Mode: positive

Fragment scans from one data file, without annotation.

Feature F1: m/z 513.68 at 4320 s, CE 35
```
170.91 : 9
355.20 : 16
361.31 : 11
375.17 : 28
375.92 : 14
383.55 : 11
384.37 : 15
439.38 : 58
440.29 : 15
441.00 : 11
449.37 : 11
450.39 : 11
451.44 : 11
456.73 : 27
469.28 : 19
470.22 : 9
485.73 : 10
494.99 : 49
495.81 : 36
496.42 : 20
498.24 : 20
499.19 : 19
500.17 : 47
501.60 : 100
502.48 : 67
504.41 : 53
505.30 : 11
507.85 : 28
```

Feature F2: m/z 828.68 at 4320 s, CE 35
```
327.21 : 19
379.41 : 23
396.16 : 33
475.45 : 63
476.45 : 21
491.41 : 20
493.40 : 39
499.52 : 21
509.38 : 59
511.36 : 21
527.52 : 29
578.48 : 20
588.39 : 20
596.49 : 22
606.48 : 79
607.49 : 21
623.69 : 31
624.44 : 100
625.43 : 34
641.55 : 91
642.50 : 18
661.51 : 67
738.42 : 20
755.54 : 27
756.26 : 34
810.98 : 64
819.50 : 36
820.24 : 23
```

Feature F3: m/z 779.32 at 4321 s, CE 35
```
371.32 : 12
410.23 : 15
426.40 : 16
475.39 : 25
525.40 : 27
541.35 : 13
542.40 : 28
576.06 : 22
584.78 : 40
585.67 : 37
593.58 : 13
640.10 : 37
648.89 : 29
649.67 : 32
661.47 : 34
665.56 : 26
694.25 : 20
696.27 : 18
697.19 : 12
705.55 : 65
706.55 : 13
715.13 : 13
760.40 : 39
761.14 : 89
762.16 : 25
763.44 : 47
764.25 : 42
769.80 : 100
```

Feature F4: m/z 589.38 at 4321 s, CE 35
```
460.34 : 10
478.58 : 9
481.16 : 7
500.20 : 13
505.24 : 9
510.09 : 7
514.45 : 19
525.19 : 20
525.98 : 12
528.87 : 19
530.26 : 8
544.59 : 24
545.69 : 31
546.63 : 38
548.26 : 19
551.80 : 8
553.77 : 8
569.63 : 9
571.26 : 52
572.26 : 16
573.38 : 50
574.31 : 13
576.20 : 27
577.18 : 58
578.22 : 8
579.32 : 100
580.24 : 24
589.07 : 18
```

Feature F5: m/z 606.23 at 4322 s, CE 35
```
419.07 : 21
462.67 : 17
486.87 : 27
488.49 : 26
496.44 : 28
515.15 : 15
523.25 : 20
530.06 : 19
533.65 : 14
538.16 : 20
540.45 : 14
541.06 : 23
545.70 : 19
547.26 : 22
549.24 : 25
550.34 : 17
562.15 : 18
563.11 : 38
563.76 : 24
586.25 : 25
587.11 : 26
588.25 : 100
589.45 : 24
590.45 : 58
593.90 : 97
595.89 : 56
596.86 : 73
597.61 : 23
```

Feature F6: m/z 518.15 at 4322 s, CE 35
```
171.00 : 6
322.24 : 72
322.86 : 9
331.28 : 8
371.14 : 5
373.86 : 6
382.76 : 39
383.42 : 9
388.49 : 9
391.17 : 5
391.81 : 8
423.96 : 6
432.81 : 15
433.46 : 8
438.00 : 25
446.67 : 100
447.50 : 47
455.00 : 11
455.81 : 43
475.24 : 98
476.23 : 6
499.21 : 9
500.18 : 19
501.24 : 9
502.36 : 12
506.28 : 28
506.91 : 63
508.25 : 24
```

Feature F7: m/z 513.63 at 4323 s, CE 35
```
375.35 : 51
383.66 : 10
384.48 : 11
405.70 : 10
425.78 : 11
438.48 : 13
439.54 : 68
451.19 : 11
452.22 : 15
453.05 : 13
456.38 : 12
457.19 : 27
469.42 : 15
471.64 : 10
484.99 : 14
485.85 : 11
494.54 : 17
495.21 : 60
496.35 : 56
497.43 : 23
498.21 : 25
499.68 : 37
500.56 : 27
501.78 : 94
502.40 : 100
503.53 : 29
504.53 : 12
507.61 : 16
```

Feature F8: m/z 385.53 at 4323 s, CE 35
```
306.80 : 13
311.98 : 20
322.27 : 14
323.19 : 17
328.00 : 20
328.81 : 22
329.93 : 14
339.80 : 19
341.08 : 76
341.90 : 18
343.14 : 37
347.74 : 18
358.74 : 36
359.62 : 16
361.74 : 16
365.16 : 13
367.09 : 100
368.12 : 67
369.37 : 28
371.43 : 37
374.56 : 32
375.84 : 29
376.73 : 64
378.96 : 16
379.96 : 19
382.26 : 16
383.35 : 27
385.76 : 76
```

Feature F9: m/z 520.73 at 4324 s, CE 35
```
322.93 : 7
331.50 : 9
371.29 : 5
384.43 : 9
385.45 : 14
386.60 : 4
393.74 : 5
434.14 : 5
435.20 : 18
436.02 : 8
440.59 : 4
448.20 : 26
449.18 : 100
449.97 : 31
475.35 : 28
476.44 : 11
499.83 : 12
500.57 : 15
508.60 : 30
```

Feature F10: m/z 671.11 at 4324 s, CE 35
```
524.14 : 7
525.39 : 9
582.78 : 7
590.62 : 7
598.02 : 7
600.88 : 7
606.44 : 6
607.33 : 8
608.54 : 12
610.72 : 11
612.70 : 6
626.45 : 16
627.61 : 30
628.79 : 7
650.52 : 7
651.48 : 9
652.54 : 34
653.42 : 36
655.01 : 50
655.95 : 16
656.93 : 36
658.36 : 58
659.28 : 21
660.40 : 100
661.23 : 29
662.02 : 18
662.69 : 13
667.22 : 7
```

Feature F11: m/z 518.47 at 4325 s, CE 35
```
170.99 : 5
322.24 : 95
322.95 : 19
331.39 : 5
369.22 : 5
371.38 : 5
373.91 : 5
382.94 : 25
386.47 : 4
388.28 : 7
391.56 : 6
432.63 : 7
433.31 : 5
438.10 : 20
447.02 : 79
455.73 : 60
456.41 : 11
459.43 : 4
474.69 : 6
475.42 : 100
499.17 : 8
500.26 : 16
501.22 : 5
502.49 : 4
506.57 : 41
507.21 : 21
508.34 : 21
509.22 : 5
```

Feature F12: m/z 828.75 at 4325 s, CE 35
```
379.46 : 19
396.24 : 35
475.43 : 61
476.23 : 25
492.69 : 25
493.33 : 30
494.47 : 21
499.58 : 23
509.39 : 68
510.32 : 18
578.33 : 19
596.40 : 24
606.35 : 68
607.46 : 32
624.49 : 100
625.40 : 26
641.46 : 59
661.49 : 46
662.30 : 19
755.52 : 17
756.39 : 31
772.48 : 19
810.84 : 80
811.56 : 47
813.57 : 19
816.77 : 17
819.65 : 73
820.57 : 17
```

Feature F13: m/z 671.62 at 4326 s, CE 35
```
525.48 : 4
608.67 : 8
610.07 : 5
626.36 : 5
627.18 : 9
628.33 : 10
629.39 : 7
652.18 : 8
653.33 : 17
654.77 : 10
655.80 : 9
656.69 : 15
657.63 : 13
658.60 : 25
660.53 : 100
661.96 : 16
```

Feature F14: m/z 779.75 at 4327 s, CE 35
```
297.13 : 25
410.19 : 20
428.34 : 15
475.43 : 43
524.43 : 18
525.36 : 44
542.23 : 56
543.38 : 18
577.02 : 21
584.73 : 28
585.42 : 42
586.18 : 47
640.65 : 43
649.25 : 40
650.11 : 41
661.56 : 41
665.41 : 29
666.22 : 27
694.20 : 34
705.89 : 38
706.71 : 38
760.88 : 35
761.74 : 100
762.58 : 24
763.80 : 42
764.73 : 50
769.75 : 42
770.39 : 99
```

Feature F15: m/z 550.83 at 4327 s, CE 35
```
258.28 : 18
420.30 : 19
426.66 : 17
436.21 : 16
462.42 : 16
464.30 : 19
485.31 : 20
486.62 : 18
488.25 : 40
492.89 : 22
506.30 : 41
507.68 : 40
508.46 : 20
509.17 : 18
510.25 : 36
522.55 : 17
530.52 : 29
532.32 : 98
533.39 : 100
534.52 : 58
535.66 : 24
536.81 : 18
538.47 : 68
539.28 : 60
540.44 : 29
541.63 : 96
542.56 : 33
550.51 : 26
```

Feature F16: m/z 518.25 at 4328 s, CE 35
```
171.00 : 4
322.36 : 64
331.31 : 4
369.09 : 5
371.15 : 4
382.92 : 27
388.38 : 5
391.29 : 4
432.87 : 12
437.80 : 9
438.53 : 6
447.02 : 100
454.63 : 5
455.83 : 41
474.85 : 13
475.48 : 55
499.25 : 11
500.10 : 9
501.27 : 10
502.60 : 6
503.55 : 4
506.28 : 13
506.95 : 49
508.22 : 14
508.88 : 8
```

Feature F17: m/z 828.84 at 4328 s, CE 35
```
379.21 : 23
396.28 : 25
475.43 : 59
476.27 : 20
491.50 : 20
493.46 : 35
499.49 : 28
509.47 : 69
510.65 : 23
527.33 : 48
560.23 : 22
578.43 : 26
588.37 : 23
605.86 : 21
606.46 : 58
607.33 : 25
623.58 : 35
624.42 : 100
625.47 : 42
641.45 : 78
642.60 : 24
661.45 : 60
746.60 : 19
750.42 : 21
755.70 : 26
810.71 : 43
811.78 : 26
820.08 : 70
```

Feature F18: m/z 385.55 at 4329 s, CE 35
```
257.98 : 21
258.93 : 17
276.76 : 20
313.36 : 18
327.42 : 28
328.94 : 21
329.94 : 19
340.99 : 74
342.06 : 38
343.23 : 30
344.14 : 18
358.89 : 34
359.83 : 25
361.80 : 27
365.23 : 20
367.25 : 100
368.04 : 48
370.26 : 20
371.25 : 42
372.39 : 29
375.02 : 30
376.04 : 59
376.80 : 48
377.69 : 21
378.82 : 19
379.58 : 30
382.76 : 25
385.88 : 70
```

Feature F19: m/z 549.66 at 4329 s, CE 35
```
337.94 : 10
393.49 : 10
396.76 : 11
403.00 : 10
409.41 : 10
422.87 : 13
427.25 : 11
464.03 : 12
468.77 : 16
474.01 : 12
476.55 : 20
483.36 : 16
491.35 : 11
494.28 : 14
505.78 : 24
506.44 : 24
507.46 : 17
522.90 : 15
529.08 : 30
530.18 : 13
531.25 : 47
532.36 : 77
533.47 : 31
534.14 : 28
534.96 : 19
537.67 : 100
539.14 : 66
540.48 : 91
```

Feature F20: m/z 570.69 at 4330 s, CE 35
```
397.25 : 5
421.53 : 4
460.75 : 6
497.20 : 6
498.48 : 6
499.41 : 5
501.94 : 6
505.47 : 10
506.83 : 10
508.34 : 17
509.39 : 10
510.53 : 5
512.53 : 8
525.52 : 11
526.20 : 14
527.24 : 9
529.28 : 5
550.08 : 5
550.88 : 11
552.29 : 17
553.38 : 18
554.66 : 49
555.72 : 20
558.40 : 100
559.46 : 10
560.48 : 40
561.46 : 19
562.40 : 6
```

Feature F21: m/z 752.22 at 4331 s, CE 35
```
353.14 : 23
354.24 : 21
355.16 : 14
422.30 : 16
423.24 : 11
440.38 : 14
450.07 : 15
451.37 : 12
467.25 : 24
468.25 : 35
469.24 : 27
475.39 : 41
476.45 : 29
477.30 : 15
485.26 : 28
486.39 : 29
509.59 : 13
566.11 : 37
622.56 : 15
623.18 : 26
661.54 : 18
662.53 : 24
663.45 : 24
666.33 : 100
667.05 : 52
733.97 : 21
734.68 : 21
742.74 : 20
```

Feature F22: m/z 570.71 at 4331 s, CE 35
```
383.22 : 10
397.35 : 9
496.35 : 8
497.18 : 12
499.29 : 9
500.65 : 10
505.30 : 10
506.27 : 8
507.05 : 15
508.49 : 16
509.29 : 11
511.47 : 10
512.61 : 20
513.35 : 8
525.74 : 27
526.36 : 12
527.25 : 20
528.21 : 8
550.79 : 11
552.35 : 34
553.21 : 13
554.46 : 58
555.71 : 29
558.37 : 100
559.04 : 37
560.36 : 60
561.32 : 29
562.27 : 10
```

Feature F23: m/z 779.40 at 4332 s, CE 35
```
297.16 : 10
410.11 : 12
426.31 : 12
475.40 : 21
525.38 : 19
541.51 : 9
542.36 : 18
576.12 : 14
585.09 : 45
585.96 : 12
640.12 : 25
648.81 : 25
649.44 : 10
650.09 : 16
661.57 : 25
665.68 : 19
693.61 : 18
696.67 : 20
705.30 : 38
706.21 : 24
714.39 : 14
760.76 : 71
761.57 : 29
762.21 : 18
763.60 : 70
764.59 : 13
769.49 : 100
770.27 : 35
```

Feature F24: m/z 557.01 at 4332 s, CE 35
```
397.05 : 12
399.48 : 15
444.21 : 13
466.34 : 9
481.81 : 16
485.37 : 10
486.46 : 14
495.34 : 18
496.45 : 13
499.49 : 14
512.15 : 22
513.09 : 24
514.42 : 24
517.93 : 9
530.76 : 9
531.81 : 16
538.47 : 47
539.34 : 30
540.31 : 17
541.25 : 100
542.15 : 8
544.53 : 60
545.56 : 24
546.53 : 37
547.69 : 85
548.90 : 11
554.38 : 9
556.98 : 14
```

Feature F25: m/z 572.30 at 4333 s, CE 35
```
260.23 : 12
340.61 : 20
349.27 : 13
350.20 : 16
411.29 : 15
412.22 : 14
423.48 : 12
482.05 : 14
493.67 : 16
497.92 : 31
499.53 : 18
500.39 : 17
504.10 : 16
508.38 : 52
509.14 : 58
510.35 : 15
527.56 : 33
528.81 : 47
529.72 : 15
553.57 : 12
554.40 : 43
556.35 : 38
557.28 : 15
560.00 : 100
560.88 : 30
561.88 : 71
563.07 : 26
563.84 : 15
```

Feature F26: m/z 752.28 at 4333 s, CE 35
```
315.21 : 10
353.17 : 17
354.20 : 32
355.23 : 13
371.26 : 10
372.23 : 11
422.23 : 12
423.29 : 10
440.28 : 13
441.28 : 9
467.33 : 24
468.22 : 40
469.33 : 23
475.44 : 37
476.40 : 22
477.43 : 12
485.35 : 32
486.23 : 25
487.30 : 13
566.54 : 46
622.76 : 23
658.27 : 14
661.61 : 27
662.50 : 25
663.63 : 21
666.32 : 100
667.06 : 55
734.19 : 40
```

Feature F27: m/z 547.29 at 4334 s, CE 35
```
387.08 : 12
420.06 : 13
471.04 : 16
473.00 : 18
474.15 : 24
475.00 : 15
482.91 : 22
485.00 : 14
487.44 : 15
488.74 : 21
489.82 : 17
491.11 : 22
502.24 : 16
503.28 : 50
504.61 : 53
507.12 : 12
509.60 : 12
527.89 : 20
528.92 : 55
529.78 : 39
530.75 : 49
531.63 : 70
533.00 : 39
535.45 : 54
537.15 : 100
538.29 : 48
539.08 : 21
541.33 : 16
```

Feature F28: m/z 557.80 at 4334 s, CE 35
```
428.05 : 14
437.86 : 13
466.94 : 19
468.53 : 14
483.14 : 28
485.76 : 21
488.03 : 11
493.90 : 23
497.23 : 12
498.45 : 19
499.37 : 21
500.46 : 13
513.63 : 17
514.54 : 12
518.04 : 13
531.89 : 19
539.35 : 52
540.46 : 50
541.52 : 64
542.35 : 68
545.61 : 100
546.44 : 77
547.61 : 24
548.55 : 68
549.54 : 35
551.30 : 42
555.29 : 13
558.00 : 32
```

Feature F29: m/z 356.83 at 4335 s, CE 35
```
230.07 : 26
263.13 : 33
268.06 : 29
281.94 : 21
283.95 : 33
284.90 : 33
285.96 : 42
286.98 : 44
298.10 : 60
299.08 : 27
300.12 : 39
311.91 : 50
313.08 : 43
314.02 : 29
314.98 : 24
315.99 : 28
329.07 : 34
331.09 : 29
333.75 : 33
337.58 : 38
338.38 : 55
339.10 : 100
341.15 : 23
344.95 : 42
346.91 : 34
350.68 : 24
353.47 : 27
356.80 : 91
```

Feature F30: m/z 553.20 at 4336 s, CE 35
```
365.39 : 32
379.32 : 27
400.02 : 18
462.58 : 21
467.59 : 21
478.94 : 17
480.12 : 23
480.95 : 31
481.98 : 15
482.83 : 18
490.93 : 28
492.93 : 21
494.93 : 24
508.33 : 20
510.51 : 46
511.28 : 43
534.68 : 100
535.46 : 88
536.59 : 63
537.62 : 70
538.26 : 50
539.27 : 28
540.97 : 35
541.92 : 86
542.95 : 54
543.56 : 65
544.19 : 50
544.88 : 28
```

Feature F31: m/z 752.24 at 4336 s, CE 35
```
353.15 : 16
354.20 : 22
355.19 : 13
371.31 : 11
422.38 : 11
423.29 : 12
440.30 : 10
441.40 : 14
467.32 : 21
468.38 : 35
469.24 : 21
475.38 : 30
476.53 : 26
485.31 : 29
486.27 : 25
487.43 : 11
509.30 : 16
566.15 : 35
567.01 : 14
622.72 : 24
661.41 : 17
662.49 : 31
663.54 : 12
666.33 : 100
667.00 : 46
734.11 : 34
734.94 : 9
742.89 : 15
```

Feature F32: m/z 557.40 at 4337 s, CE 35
```
414.93 : 32
422.14 : 18
479.11 : 33
490.90 : 20
493.21 : 28
494.97 : 16
496.95 : 16
501.67 : 26
502.78 : 19
512.76 : 42
513.53 : 39
514.46 : 20
515.19 : 36
516.40 : 48
529.48 : 18
530.99 : 19
538.01 : 26
539.16 : 99
540.55 : 100
541.61 : 51
542.57 : 22
543.97 : 40
545.39 : 85
546.25 : 56
546.97 : 77
548.01 : 84
549.22 : 30
550.19 : 27
```

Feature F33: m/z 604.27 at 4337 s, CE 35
```
448.06 : 19
476.79 : 21
484.46 : 25
486.27 : 21
514.31 : 19
522.52 : 17
527.09 : 27
532.90 : 21
540.51 : 29
547.75 : 15
548.53 : 30
559.66 : 24
561.21 : 46
563.78 : 15
585.53 : 52
586.30 : 93
587.30 : 41
588.12 : 20
589.08 : 100
589.81 : 39
591.74 : 39
592.60 : 44
593.99 : 18
595.13 : 60
595.92 : 25
597.60 : 20
602.57 : 17
603.90 : 27
```

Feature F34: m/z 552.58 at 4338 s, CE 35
```
355.27 : 15
365.36 : 32
379.33 : 28
407.23 : 16
408.98 : 100
424.36 : 17
426.19 : 29
436.84 : 14
477.84 : 25
478.70 : 30
480.53 : 31
482.37 : 20
484.97 : 17
508.29 : 36
510.22 : 37
523.96 : 15
534.21 : 83
535.30 : 70
536.73 : 92
537.84 : 27
539.09 : 27
540.12 : 16
540.85 : 64
542.02 : 49
542.81 : 63
543.83 : 52
546.04 : 15
552.71 : 28
```

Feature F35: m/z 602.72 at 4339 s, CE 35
```
427.18 : 16
444.26 : 21
484.38 : 100
485.26 : 15
495.22 : 14
509.89 : 17
518.20 : 22
521.09 : 23
523.53 : 15
530.93 : 20
540.32 : 22
543.93 : 23
557.63 : 35
558.51 : 20
559.56 : 25
561.06 : 40
582.83 : 15
584.37 : 90
585.18 : 54
586.46 : 36
589.03 : 20
590.08 : 41
590.77 : 15
592.23 : 57
593.45 : 88
594.44 : 30
595.26 : 15
602.79 : 21
```

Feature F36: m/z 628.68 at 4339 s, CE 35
```
372.84 : 5
500.60 : 4
522.23 : 4
546.64 : 4
566.39 : 7
586.30 : 5
610.42 : 9
611.30 : 100
612.74 : 19
613.96 : 16
616.49 : 8
617.81 : 5
619.16 : 6
620.36 : 5
```

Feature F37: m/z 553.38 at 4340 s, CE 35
```
339.22 : 6
394.20 : 7
408.85 : 8
459.28 : 8
469.36 : 8
478.31 : 7
480.36 : 8
481.37 : 8
482.27 : 6
488.92 : 6
494.56 : 6
508.66 : 8
509.33 : 9
510.02 : 6
510.65 : 7
511.31 : 52
512.46 : 14
534.07 : 6
535.27 : 37
536.24 : 23
537.72 : 37
538.45 : 12
541.32 : 31
541.94 : 19
542.83 : 13
543.72 : 100
544.55 : 11
545.16 : 10
```

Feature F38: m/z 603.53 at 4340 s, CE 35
```
215.22 : 11
370.28 : 13
463.30 : 15
485.37 : 34
488.53 : 11
510.93 : 13
525.90 : 15
530.90 : 33
532.27 : 12
535.13 : 13
538.39 : 41
539.92 : 24
540.70 : 11
558.79 : 16
559.74 : 17
561.48 : 34
568.89 : 15
583.53 : 20
584.38 : 25
585.38 : 100
586.42 : 42
588.06 : 76
588.88 : 35
589.82 : 24
591.84 : 68
593.09 : 27
594.01 : 42
595.30 : 13
```

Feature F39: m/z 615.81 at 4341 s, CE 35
```
472.86 : 24
497.55 : 24
526.24 : 38
527.76 : 27
528.54 : 28
534.74 : 30
535.57 : 25
536.67 : 31
541.54 : 27
542.52 : 30
544.70 : 21
548.22 : 87
549.72 : 21
551.90 : 21
555.43 : 35
556.19 : 19
571.15 : 26
571.95 : 21
576.17 : 20
597.50 : 95
598.37 : 85
600.81 : 45
602.73 : 38
603.67 : 35
604.97 : 21
605.94 : 99
606.84 : 100
615.53 : 41
```

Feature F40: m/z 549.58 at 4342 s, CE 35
```
346.94 : 10
375.53 : 11
423.17 : 10
425.28 : 12
438.20 : 10
473.23 : 9
475.28 : 11
480.72 : 15
485.77 : 9
486.91 : 22
490.16 : 14
501.15 : 11
505.29 : 18
506.06 : 21
507.23 : 15
523.29 : 10
529.41 : 45
531.33 : 80
532.62 : 58
533.57 : 22
534.48 : 37
535.25 : 19
537.48 : 35
538.27 : 20
539.27 : 100
540.30 : 88
540.99 : 16
549.90 : 23
```

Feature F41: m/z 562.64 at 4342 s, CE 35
```
410.15 : 15
435.41 : 15
439.08 : 13
447.26 : 11
448.33 : 12
468.61 : 13
490.40 : 29
496.97 : 15
499.46 : 22
501.41 : 20
503.02 : 18
503.83 : 11
505.29 : 17
506.96 : 13
517.61 : 20
518.26 : 27
519.42 : 12
544.02 : 58
544.65 : 36
545.36 : 37
546.29 : 48
547.64 : 50
548.84 : 12
550.08 : 95
551.28 : 26
552.22 : 56
553.18 : 100
553.91 : 89
```

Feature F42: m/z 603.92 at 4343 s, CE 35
```
415.70 : 15
477.04 : 13
498.02 : 23
511.01 : 21
524.43 : 27
538.58 : 19
540.05 : 22
540.79 : 18
541.53 : 16
542.70 : 33
544.02 : 30
546.29 : 32
559.44 : 34
560.22 : 45
577.69 : 19
584.39 : 18
585.38 : 100
586.25 : 53
587.20 : 36
588.33 : 59
589.22 : 16
590.20 : 13
591.80 : 49
592.64 : 50
593.63 : 16
594.72 : 70
595.70 : 25
603.71 : 18
```

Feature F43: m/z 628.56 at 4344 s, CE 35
```
411.38 : 9
471.29 : 7
499.69 : 6
506.77 : 7
509.39 : 7
537.54 : 13
544.99 : 6
554.17 : 11
555.45 : 7
557.38 : 8
558.39 : 11
564.47 : 8
566.54 : 14
568.41 : 15
569.94 : 13
583.39 : 8
584.48 : 11
587.14 : 6
594.27 : 6
609.80 : 12
610.58 : 27
611.33 : 100
612.95 : 7
615.90 : 12
616.90 : 14
618.92 : 25
620.03 : 16
623.97 : 6
```

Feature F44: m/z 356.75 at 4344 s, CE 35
```
229.93 : 20
247.93 : 18
263.15 : 16
267.97 : 17
283.19 : 22
283.96 : 21
285.18 : 34
285.97 : 22
286.94 : 33
295.02 : 16
296.11 : 17
297.98 : 54
299.19 : 28
300.01 : 37
301.03 : 27
312.03 : 27
312.78 : 37
314.75 : 23
328.99 : 27
330.82 : 17
333.93 : 24
338.00 : 62
339.05 : 61
346.83 : 28
347.75 : 20
350.98 : 30
354.21 : 18
356.86 : 100
```

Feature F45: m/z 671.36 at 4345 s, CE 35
```
525.54 : 15
585.79 : 10
596.88 : 8
598.47 : 8
600.13 : 11
604.42 : 9
606.68 : 7
608.29 : 8
610.92 : 10
612.21 : 11
614.24 : 8
626.41 : 26
627.61 : 15
628.38 : 12
629.45 : 7
651.06 : 10
652.75 : 10
653.40 : 38
654.58 : 15
655.42 : 10
656.24 : 21
657.08 : 39
658.57 : 68
659.41 : 29
660.46 : 100
661.21 : 10
662.19 : 16
662.99 : 11
```

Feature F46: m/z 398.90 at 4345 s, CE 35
```
272.23 : 21
284.16 : 25
286.28 : 32
318.46 : 22
321.98 : 21
325.36 : 31
340.17 : 28
341.07 : 28
342.25 : 29
343.66 : 31
354.11 : 50
355.21 : 90
356.21 : 22
370.91 : 24
371.96 : 39
374.76 : 25
380.14 : 89
381.25 : 100
382.64 : 39
383.32 : 21
384.39 : 60
386.78 : 36
387.74 : 24
389.59 : 41
390.48 : 84
391.50 : 37
392.49 : 37
398.82 : 95
```

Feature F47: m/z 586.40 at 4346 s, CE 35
```
444.88 : 18
456.40 : 20
458.24 : 13
505.39 : 32
506.00 : 18
511.26 : 14
518.14 : 15
522.21 : 13
523.90 : 37
526.61 : 23
527.95 : 27
541.86 : 42
542.74 : 36
543.75 : 36
547.22 : 22
567.82 : 27
568.56 : 47
569.89 : 51
570.62 : 31
571.58 : 56
572.57 : 37
573.26 : 48
574.14 : 100
575.75 : 20
577.05 : 17
577.69 : 25
578.34 : 31
586.12 : 20
```

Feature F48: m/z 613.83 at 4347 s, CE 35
```
414.01 : 22
457.60 : 28
484.14 : 29
489.34 : 34
498.62 : 34
503.36 : 27
532.32 : 29
534.88 : 29
541.23 : 64
542.19 : 47
543.44 : 23
550.14 : 43
554.39 : 20
555.72 : 38
568.98 : 47
570.08 : 36
594.15 : 40
595.44 : 91
596.55 : 81
597.31 : 40
598.03 : 63
598.94 : 55
601.24 : 76
601.84 : 100
602.83 : 40
603.95 : 49
604.82 : 30
613.76 : 30
```

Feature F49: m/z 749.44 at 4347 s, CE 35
```
393.53 : 13
470.29 : 12
503.25 : 11
503.92 : 19
527.40 : 12
574.71 : 25
586.48 : 16
607.07 : 12
610.45 : 10
616.01 : 11
619.92 : 14
633.75 : 14
635.77 : 15
658.97 : 10
667.65 : 11
671.49 : 25
677.42 : 11
682.62 : 14
684.76 : 11
686.20 : 29
705.52 : 13
731.00 : 69
732.32 : 73
733.65 : 73
737.02 : 100
739.87 : 26
747.85 : 15
749.49 : 16
```

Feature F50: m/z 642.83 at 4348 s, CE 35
```
441.15 : 14
454.54 : 18
456.66 : 15
472.30 : 16
506.54 : 18
522.77 : 15
532.52 : 14
557.09 : 21
561.53 : 30
569.03 : 18
571.48 : 51
581.27 : 16
583.02 : 17
598.40 : 39
599.33 : 20
608.32 : 19
616.28 : 18
623.16 : 36
624.25 : 99
625.38 : 100
626.27 : 28
627.54 : 55
628.77 : 47
629.72 : 36
630.58 : 33
633.05 : 72
633.89 : 75
642.65 : 47
```

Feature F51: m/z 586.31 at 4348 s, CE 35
```
424.18 : 24
438.85 : 21
467.95 : 20
471.77 : 37
498.54 : 19
510.80 : 32
519.55 : 30
520.84 : 57
523.15 : 36
523.80 : 23
525.39 : 65
526.20 : 29
536.09 : 25
542.34 : 32
544.56 : 44
548.60 : 26
559.72 : 39
568.34 : 100
569.63 : 78
570.49 : 26
571.43 : 45
573.83 : 80
574.60 : 75
575.68 : 22
576.95 : 73
577.90 : 19
579.79 : 22
586.01 : 29
```
